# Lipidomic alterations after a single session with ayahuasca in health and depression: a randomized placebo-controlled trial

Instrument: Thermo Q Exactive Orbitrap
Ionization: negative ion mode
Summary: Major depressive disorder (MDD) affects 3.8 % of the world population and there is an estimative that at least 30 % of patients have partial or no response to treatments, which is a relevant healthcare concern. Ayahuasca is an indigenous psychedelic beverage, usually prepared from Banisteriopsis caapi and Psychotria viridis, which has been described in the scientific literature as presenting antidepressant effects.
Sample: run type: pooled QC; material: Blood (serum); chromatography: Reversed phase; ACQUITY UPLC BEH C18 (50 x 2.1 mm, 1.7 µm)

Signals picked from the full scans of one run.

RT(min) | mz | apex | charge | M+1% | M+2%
10.86 | 301.129 | 2.4e5 | - | - | -
10.86 | 156.981 | 2.3e5 | - | - | -
10.86 | 358.962 | 2.2e5 | - | - | -
10.87 | 653.537 | 4.1e5 | 1 | 60 | -
10.87 | 627.521 | 4.0e5 | - | - | -
10.87 | 302.999 | 3.5e5 | - | - | -
10.87 | 372.939 | 2.6e5 | - | - | -
10.87 | 419.240 | 2.1e5 | - | - | -
10.87 | 345.192 | 2.1e5 | - | - | -
10.87 | 647.635 | 2.0e5 | - | - | -
10.88 | 605.462 | 4.0e5 | - | - | -
10.88 | 306.027 | 3.3e5 | - | - | -
10.88 | 738.508 | 2.8e5 | - | - | -
10.88 | 373.011 | 2.4e5 | - | - | -
10.88 | 125.043 | 2.4e5 | - | - | -
10.88 | 415.197 | 2.1e5 | - | - | -
10.90 | 510.918 | 3.5e5 | - | - | -
10.90 | 345.228 | 3.1e5 | - | - | -
10.90 | 228.045 | 2.4e5 | - | - | -
10.90 | 173.118 | 2.4e5 | - | - | -
10.90 | 287.045 | 1.6e5 | - | - | -
10.92 | 747.723 | 4.4e5 | - | - | -
10.92 | 301.011 | 3.2e5 | - | - | -
10.92 | 203.991 | 2.4e5 | - | - | -
10.93 | 549.365 | 4.2e5 | - | - | -
10.93 | 418.968 | 4.2e5 | - | - | -
10.93 | 561.326 | 3.0e5 | - | - | -
10.93 | 257.052 | 2.9e5 | - | - | -
10.93 | 621.002 | 2.9e5 | - | - | -
10.93 | 211.134 | 2.7e5 | - | - | -
10.93 | 168.914 | 2.3e5 | - | - | -
10.93 | 301.202 | 2.0e5 | - | - | -
10.94 | 791.749 | 3.3e5 | - | - | -
10.94 | 280.979 | 2.2e5 | - | - | -
10.94 | 661.526 | 2.2e5 | - | - | -
10.94 | 209.004 | 2.1e5 | - | - | -
10.95 | 287.114 | 3.4e5 | - | - | -
10.95 | 529.463 | 3.3e5 | - | - | -
10.95 | 433.208 | 2.6e5 | - | - | -
10.95 | 173.082 | 1.9e5 | - | - | -
10.96 | 377.967 | 3.3e5 | - | - | -
10.96 | 315.181 | 2.6e5 | - | - | -
10.96 | 456.935 | 2.2e5 | - | - | -
10.96 | 521.530 | 2.1e5 | - | - | -
10.96 | 314.980 | 2.1e5 | - | - | -
10.96 | 104.303 | 1.8e5 | - | - | -
10.98 | 347.171 | 3.1e5 | - | - | -
10.98 | 389.077 | 2.4e5 | - | - | -
10.98 | 489.271 | 2.1e5 | - | - | -
10.99 | 925.810 | 4.1e5 | - | - | -
10.99 | 198.976 | 2.7e5 | - | - | -
10.99 | 255.949 | 2.3e5 | - | - | -
10.99 | 480.326 | 2.3e5 | - | - | -
10.99 | 415.198 | 2.1e5 | - | - | -
11.00 | 759.403 | 3.4e5 | - | - | -
11.00 | 338.240 | 2.7e5 | - | - | -
11.00 | 301.078 | 2.5e5 | - | - | -
11.01 | 670.574 | 3.0e5 | - | - | -
11.01 | 345.192 | 3.0e5 | - | - | -
11.01 | 358.962 | 2.8e5 | - | - | -
11.01 | 395.390 | 2.5e5 | - | - | -
11.01 | 496.313 | 2.0e5 | - | - | -
11.02 | 706.636 | 4.1e5 | - | - | -
11.02 | 531.284 | 3.1e5 | - | - | -
11.02 | 689.681 | 2.7e5 | - | - | -
11.02 | 118.918 | 2.1e5 | - | - | -
11.03 | 789.770 | 4.2e5 | - | - | -
11.03 | 787.755 | 3.0e5 | - | - | -
11.03 | 224.023 | 2.8e5 | - | - | -
11.03 | 407.283 | 2.7e5 | - | - | -
11.03 | 216.004 | 2.3e5 | - | - | -
11.03 | 319.176 | 2.1e5 | - | - | -
11.05 | 422.302 | 2.8e5 | - | - | -
11.05 | 408.190 | 2.7e5 | - | - | -
11.06 | 746.513 | 3.4e5 | - | - | -
11.06 | 523.256 | 3.0e5 | - | - | -
11.06 | 396.983 | 3.0e5 | - | - | -
11.06 | 419.240 | 2.1e5 | - | - | -
11.06 | 229.144 | 1.8e5 | - | - | -
11.07 | 469.029 | 4.0e5 | - | - | -
11.07 | 478.934 | 2.7e5 | - | - | -
11.07 | 275.026 | 2.6e5 | - | - | -
11.07 | 287.045 | 2.5e5 | - | - | -
11.07 | 447.271 | 2.4e5 | - | - | -
11.07 | 341.233 | 2.2e5 | - | - | -
11.07 | 183.103 | 2.1e5 | - | - | -
11.08 | 216.994 | 4.5e5 | - | - | -
11.08 | 257.052 | 3.0e5 | - | - | -
11.08 | 487.290 | 2.4e5 | - | - | -
11.08 | 285.171 | 2.0e5 | - | - | -
11.10 | 877.531 | 4.0e5 | - | - | -
11.10 | 1042.530 | 3.9e5 | - | - | -
11.10 | 351.252 | 2.3e5 | - | - | -
11.10 | 931.514 | 2.2e5 | - | - | -
11.11 | 359.208 | 2.9e5 | - | - | -
11.11 | 627.018 | 2.4e5 | - | - | -
11.11 | 377.967 | 2.1e5 | - | - | -
11.12 | 702.596 | 4.2e5 | - | - | -
11.12 | 536.550 | 3.1e5 | - | - | -
11.12 | 889.513 | 2.9e5 | - | - | -
11.12 | 291.008 | 2.6e5 | - | - | -
11.12 | 312.973 | 2.3e5 | - | - | -
11.13 | 1003.552 | 4.5e5 | 1 | 81 | 59
11.13 | 951.562 | 4.1e5 | - | - | -
11.13 | 881.621 | 4.0e5 | - | - | -
11.13 | 731.729 | 3.3e5 | - | - | -
11.13 | 591.318 | 2.9e5 | - | - | -
11.14 | 937.596 | 3.8e5 | - | - | -
11.14 | 909.564 | 3.6e5 | - | - | -
11.14 | 303.182 | 2.8e5 | - | - | -
11.14 | 748.584 | 2.6e5 | - | - | -
11.14 | 301.202 | 2.5e5 | - | - | -
11.15 | 470.279 | 3.9e5 | - | - | -
11.15 | 714.508 | 3.1e5 | - | - | -
11.15 | 831.817 | 2.9e5 | - | - | -
11.15 | 285.026 | 2.5e5 | - | - | -
11.15 | 1066.547 | 2.4e5 | - | - | -
11.17 | 461.240 | 3.7e5 | - | - | -
11.17 | 150.002 | 2.4e5 | - | - | -
11.18 | 963.550 | 2.8e5 | - | - | -
11.18 | 796.570 | 2.5e5 | - | - | -
11.19 | 479.483 | 3.7e5 | - | - | -
11.19 | 419.228 | 2.6e5 | - | - | -
11.19 | 633.619 | 2.6e5 | - | - | -
11.19 | 487.255 | 2.3e5 | - | - | -
11.19 | 178.124 | 2.3e5 | - | - | -
11.20 | 1003.607 | 3.2e5 | - | - | -
11.20 | 1007.584 | 3.2e5 | - | - | -
11.20 | 591.573 | 2.8e5 | - | - | -
11.20 | 897.639 | 2.8e5 | - | - | -
11.20 | 447.271 | 2.6e5 | - | - | -
11.20 | 473.239 | 2.6e5 | - | - | -
11.20 | 286.912 | 2.2e5 | - | - | -
11.20 | 457.281 | 2.1e5 | - | - | -
11.21 | 141.062 | 1.8e5 | - | - | -
11.22 | 953.553 | 3.2e5 | - | - | -
11.22 | 440.949 | 2.0e5 | - | - | -
11.24 | 389.218 | 2.9e5 | - | - | -
11.24 | 408.190 | 2.6e5 | - | - | -
11.24 | 127.040 | 2.6e5 | - | - | -
11.24 | 174.992 | 2.6e5 | - | - | -
11.24 | 549.525 | 2.3e5 | - | - | -
11.25 | 807.621 | 3.3e5 | - | - | -
11.25 | 492.963 | 2.7e5 | - | - | -
11.25 | 333.192 | 2.3e5 | - | - | -
11.26 | 302.999 | 3.4e5 | - | - | -
11.26 | 561.327 | 2.7e5 | - | - | -
11.26 | 627.018 | 2.5e5 | - | - | -
11.26 | 125.043 | 2.5e5 | - | - | -
11.26 | 419.240 | 2.4e5 | - | - | -
11.26 | 373.223 | 2.2e5 | - | - | -
11.27 | 871.592 | 3.6e5 | - | - | -
11.27 | 977.921 | 3.1e5 | - | - | -
11.27 | 911.614 | 2.6e5 | - | - | -
11.27 | 284.030 | 2.6e5 | - | - | -
11.27 | 341.223 | 2.4e5 | - | - | -
11.27 | 854.539 | 2.3e5 | - | - | -
11.28 | 280.979 | 3.8e5 | - | - | -
11.28 | 377.218 | 2.2e5 | - | - | -
11.30 | 329.233 | 3.1e5 | - | - | -
11.30 | 257.052 | 2.7e5 | - | - | -
11.30 | 835.615 | 2.3e5 | - | - | -
11.30 | 397.332 | 1.9e5 | - | - | -
11.31 | 928.639 | 4.4e5 | - | - | -
11.31 | 775.686 | 3.9e5 | - | - | -
11.31 | 971.832 | 3.0e5 | - | - | -
11.31 | 669.296 | 2.4e5 | - | - | -
11.31 | 170.911 | 2.4e5 | - | - | -
11.31 | 257.240 | 2.3e5 | - | - | -
11.31 | 445.208 | 2.3e5 | - | - | -
11.31 | 365.236 | 2.3e5 | - | - | -
11.31 | 423.180 | 2.1e5 | - | - | -
11.32 | 849.631 | 4.3e5 | - | - | -
11.32 | 270.252 | 3.3e5 | - | - | -
11.32 | 387.166 | 2.6e5 | - | - | -
11.32 | 457.281 | 2.0e5 | - | - | -
11.32 | 102.851 | 1.9e5 | - | - | -
11.33 | 379.198 | 2.9e5 | - | - | -
11.33 | 209.969 | 2.3e5 | - | - | -
11.33 | 101.061 | 2.2e5 | - | - | -
11.33 | 321.155 | 2.0e5 | - | - | -
11.34 | 362.982 | 4.3e5 | - | - | -
11.34 | 800.556 | 4.2e5 | - | - | -
11.34 | 276.959 | 3.4e5 | - | - | -
11.34 | 443.229 | 2.6e5 | - | - | -
11.34 | 981.604 | 2.5e5 | - | - | -
11.34 | 187.010 | 2.4e5 | - | - | -
11.34 | 217.088 | 2.3e5 | - | - | -
11.34 | 340.294 | 2.1e5 | - | - | -
11.34 | 125.097 | 2.1e5 | - | - | -
11.34 | 448.997 | 2.0e5 | - | - | -
11.34 | 516.935 | 2.0e5 | - | - | -
11.35 | 748.529 | 4.3e5 | - | - | -
11.35 | 141.011 | 3.9e5 | - | - | -
11.35 | 350.948 | 3.4e5 | - | - | -
11.37 | 297.008 | 2.9e5 | - | - | -
11.37 | 285.171 | 2.5e5 | - | - | -
11.38 | 700.617 | 3.1e5 | - | - | -
11.39 | 521.530 | 3.5e5 | - | - | -
11.39 | 885.900 | 3.3e5 | - | - | -
